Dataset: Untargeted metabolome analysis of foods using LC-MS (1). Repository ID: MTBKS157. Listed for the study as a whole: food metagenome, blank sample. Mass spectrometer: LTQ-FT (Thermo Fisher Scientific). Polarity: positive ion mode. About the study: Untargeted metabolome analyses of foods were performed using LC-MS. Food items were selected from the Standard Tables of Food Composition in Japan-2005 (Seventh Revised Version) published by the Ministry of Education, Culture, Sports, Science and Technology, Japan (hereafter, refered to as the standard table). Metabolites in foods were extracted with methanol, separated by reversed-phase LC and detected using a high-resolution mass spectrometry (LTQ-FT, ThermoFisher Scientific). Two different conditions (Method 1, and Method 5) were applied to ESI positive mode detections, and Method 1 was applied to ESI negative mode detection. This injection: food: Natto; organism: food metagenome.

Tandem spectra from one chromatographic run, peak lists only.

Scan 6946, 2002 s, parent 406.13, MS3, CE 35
vs (over 70%): [166.118]
s (30 to 70%): [240.198]
m (10 to 30%): [120.043,182.132,387.377,388.196]
w (up to 10%): [360.011,370.015,392.502,397.728]

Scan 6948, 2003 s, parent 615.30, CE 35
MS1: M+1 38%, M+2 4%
vs (over 70%): [597.269]
s (30 to 70%): [229.177,369.262,387.255]
m (10 to 30%): [357.271,579.230,596.546,605.933]
w (up to 10%): [241.095,244.069,301.305,331.227,339.278,385.311,386.235,401.481,466.208,522.885,551.393,558.458,574.021,580.177,598.479]

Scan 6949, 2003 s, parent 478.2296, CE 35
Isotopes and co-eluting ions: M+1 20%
vs (over 70%): [260.190]
s (30 to 70%): [460.379]
m (10 to 30%): [242.149]
w (up to 10%): [331.176,371.286,389.241,442.265,459.728]

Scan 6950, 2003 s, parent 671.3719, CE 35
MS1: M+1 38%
vs (over 70%): [430.296,653.445]
w (up to 10%): [313.282,412.297,458.368,496.287,497.320,536.311,537.289,554.403,636.403,654.492]

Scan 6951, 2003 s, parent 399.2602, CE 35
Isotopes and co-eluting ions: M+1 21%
vs (over 70%): [271.212,390.110]
s (30 to 70%): [286.247]
m (10 to 30%): [146.904,187.145,242.254,285.272,303.981,313.204,324.761,325.882,333.407,342.267,361.805,366.695,376.430,381.230,387.190]
w (up to 10%): [172.899,185.107,188.012,226.955,247.029,268.156,293.202,309.875,313.853,328.168,339.383,343.105,359.122,365.858,375.392,378.359]

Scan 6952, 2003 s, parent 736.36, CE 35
vs (over 70%): [605.364]
w (up to 10%): [508.474,623.410,718.433]

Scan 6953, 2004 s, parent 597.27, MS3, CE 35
vs (over 70%): [229.223,579.250]
m (10 to 30%): [357.264,369.145,401.136,466.296,550.900,589.319]
w (up to 10%): [339.327,361.255,383.424,387.326,412.359,464.096,484.252,500.195,551.504,578.596,580.311,587.814]

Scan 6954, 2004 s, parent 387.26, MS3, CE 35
vs (over 70%): [369.211]
m (10 to 30%): [240.935]
w (up to 10%): [342.177,370.122]

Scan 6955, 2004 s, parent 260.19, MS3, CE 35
vs (over 70%): [242.084]
s (30 to 70%): [155.035]
w (up to 10%): [126.986]

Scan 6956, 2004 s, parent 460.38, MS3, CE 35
vs (over 70%): [242.148,442.304]
m (10 to 30%): [373.408]
w (up to 10%): [145.061,214.041,216.251,298.159,313.115,323.107,341.315,386.436,389.198]

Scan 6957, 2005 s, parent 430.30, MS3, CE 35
vs (over 70%): [313.123,412.285]
s (30 to 70%): [228.182,246.131,295.172,333.259,343.235]
m (10 to 30%): [229.152,384.380,413.311]
w (up to 10%): [185.088,216.061,325.169,331.288,385.340,394.266,395.220]

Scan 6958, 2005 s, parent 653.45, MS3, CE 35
vs (over 70%): [430.260]
m (10 to 30%): [313.102,536.310]
w (up to 10%): [196.060,224.113,246.101,295.165,343.234,384.268,412.271,425.346,518.412,537.188,554.522,635.433,636.483]

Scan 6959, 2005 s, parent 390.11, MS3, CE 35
vs (over 70%): [330.707,381.250]
s (30 to 70%): [381.951]
m (10 to 30%): [268.900,282.143,294.520,339.760]
w (up to 10%): [158.696,229.143]

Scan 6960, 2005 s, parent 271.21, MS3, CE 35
vs (over 70%): [205.599,227.053]
m (10 to 30%): [229.195]

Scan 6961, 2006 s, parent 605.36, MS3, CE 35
vs (over 70%): [533.397]
s (30 to 70%): [507.377,588.473]
m (10 to 30%): [287.164,304.269,433.382,441.259,490.481,570.278,587.561]
w (up to 10%): [284.242,402.459,405.317,416.261,423.240,458.359,473.248,476.251,516.402,545.380,571.235,577.514]

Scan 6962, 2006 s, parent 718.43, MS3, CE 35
vs (over 70%): [605.317,700.425,701.539]
s (30 to 70%): [270.553,397.282,587.024,683.502,684.290]
m (10 to 30%): [216.973,243.391,261.131,304.162,343.898,360.044,393.312,415.397,456.241,457.235,477.709,490.550,498.378,526.104,532.422,554.244,591.463,620.220,646.831,709.160]
w (up to 10%): [425.528,491.341,507.611,546.262,551.544,588.344,605.936,629.565]

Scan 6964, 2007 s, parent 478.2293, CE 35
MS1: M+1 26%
vs (over 70%): [260.132]
m (10 to 30%): [242.163,460.248]
w (up to 10%): [155.023,331.248]

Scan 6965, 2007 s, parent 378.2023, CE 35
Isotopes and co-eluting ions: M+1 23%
vs (over 70%): [279.131]
s (30 to 70%): [197.068]
w (up to 10%): [164.989,169.093,182.073]

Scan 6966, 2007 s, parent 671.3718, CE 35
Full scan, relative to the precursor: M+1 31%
vs (over 70%): [430.301]
s (30 to 70%): [653.403]
m (10 to 30%): [654.278]
w (up to 10%): [313.222,412.192,457.238,458.288,537.281,554.424]

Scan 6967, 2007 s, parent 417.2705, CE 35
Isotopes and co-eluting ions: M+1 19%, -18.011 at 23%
vs (over 70%): [312.188]
s (30 to 70%): [205.061,213.025]
m (10 to 30%): [267.185,399.241]
w (up to 10%): [185.173,187.005,219.177,229.146,243.052,257.103,298.318,299.213,398.139]

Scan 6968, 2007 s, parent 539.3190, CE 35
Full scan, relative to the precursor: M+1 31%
vs (over 70%): [369.229]

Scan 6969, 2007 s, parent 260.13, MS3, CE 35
vs (over 70%): [242.183]
s (30 to 70%): [155.038]

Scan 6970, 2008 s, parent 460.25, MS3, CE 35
vs (over 70%): [242.125,442.321]
m (10 to 30%): [323.416,373.504]
w (up to 10%): [245.142,313.173,341.208,372.834,414.507,416.514]

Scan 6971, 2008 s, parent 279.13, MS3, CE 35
vs (over 70%): [182.061]
s (30 to 70%): [233.225]
m (10 to 30%): [261.107]

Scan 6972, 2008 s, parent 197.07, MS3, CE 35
vs (over 70%): [169.061]
w (up to 10%): [126.045]

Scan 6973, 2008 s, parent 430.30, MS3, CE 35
vs (over 70%): [313.139,412.316]
s (30 to 70%): [228.122,246.164,295.228,333.197,343.302]
m (10 to 30%): [229.081,384.186,413.333]
w (up to 10%): [216.160,315.364,385.268,394.339,395.226]

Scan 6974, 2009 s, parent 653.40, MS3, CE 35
vs (over 70%): [430.279]
m (10 to 30%): [412.319,536.401,635.306]
w (up to 10%): [223.984,228.177,246.169,295.153,313.171,333.232,343.210,413.309,518.401,554.191,636.556]

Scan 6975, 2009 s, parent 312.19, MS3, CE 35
vs (over 70%): [213.073]
s (30 to 70%): [267.141]

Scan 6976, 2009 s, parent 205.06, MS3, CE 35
vs (over 70%): [187.057]
s (30 to 70%): [71.970]
w (up to 10%): [176.857]

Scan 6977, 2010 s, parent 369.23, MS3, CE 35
vs (over 70%): [215.191]
m (10 to 30%): [272.111,323.292,351.266]
w (up to 10%): [252.091]

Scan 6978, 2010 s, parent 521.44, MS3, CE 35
vs (over 70%): [250.294]
s (30 to 70%): [222.223,351.238,503.115]
m (10 to 30%): [213.143,280.930,306.971,322.422,390.530,450.432,476.667,493.496,504.461]
w (up to 10%): [184.859,194.121,280.046,303.042,303.958,323.233,359.464,360.157,367.422,432.546,457.105,462.393,485.112,491.673,503.857]

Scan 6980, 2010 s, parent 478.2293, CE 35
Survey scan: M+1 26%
vs (over 70%): [260.130]
m (10 to 30%): [242.177,460.161]
w (up to 10%): [154.989]

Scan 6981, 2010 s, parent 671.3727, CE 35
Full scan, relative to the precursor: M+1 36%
vs (over 70%): [430.294]
s (30 to 70%): [653.389]
m (10 to 30%): [458.290]
w (up to 10%): [313.286,412.355,457.313,537.352,538.451,554.449,636.262,654.329]

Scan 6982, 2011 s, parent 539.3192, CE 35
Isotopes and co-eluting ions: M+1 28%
vs (over 70%): [369.337]

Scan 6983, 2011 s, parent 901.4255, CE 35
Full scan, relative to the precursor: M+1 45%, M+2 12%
vs (over 70%): [795.376]
s (30 to 70%): [794.403,812.468]
m (10 to 30%): [385.360,695.340,696.446,713.367,777.452,883.418]
w (up to 10%): [499.316,517.232,597.285,665.363,678.404,686.446,776.305,787.434,866.502,884.419]

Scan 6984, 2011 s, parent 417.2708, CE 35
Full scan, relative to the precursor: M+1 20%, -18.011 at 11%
vs (over 70%): [312.169]
s (30 to 70%): [205.014,213.093]
m (10 to 30%): [267.096,399.240]
w (up to 10%): [185.226,229.061,247.182,298.237,299.246,300.059,381.155]

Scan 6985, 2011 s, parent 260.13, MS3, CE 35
vs (over 70%): [242.172]
s (30 to 70%): [154.970]

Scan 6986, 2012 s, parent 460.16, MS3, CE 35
vs (over 70%): [242.143]
s (30 to 70%): [442.310]
m (10 to 30%): [373.401]
w (up to 10%): [290.395,298.412,313.273,371.283,408.909,416.855,424.290]

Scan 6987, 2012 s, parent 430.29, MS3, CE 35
vs (over 70%): [313.201,412.200]
s (30 to 70%): [246.103,295.184,343.256]
m (10 to 30%): [228.155,229.168,333.142,413.210]
w (up to 10%): [183.148,215.936,315.144,331.359,384.324,394.225,395.365]

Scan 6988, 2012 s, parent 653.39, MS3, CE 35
vs (over 70%): [430.336]
m (10 to 30%): [313.171,536.369]
w (up to 10%): [223.960,228.118,246.106,295.195,343.215,412.259,413.237,518.293,554.427,635.485,636.389]
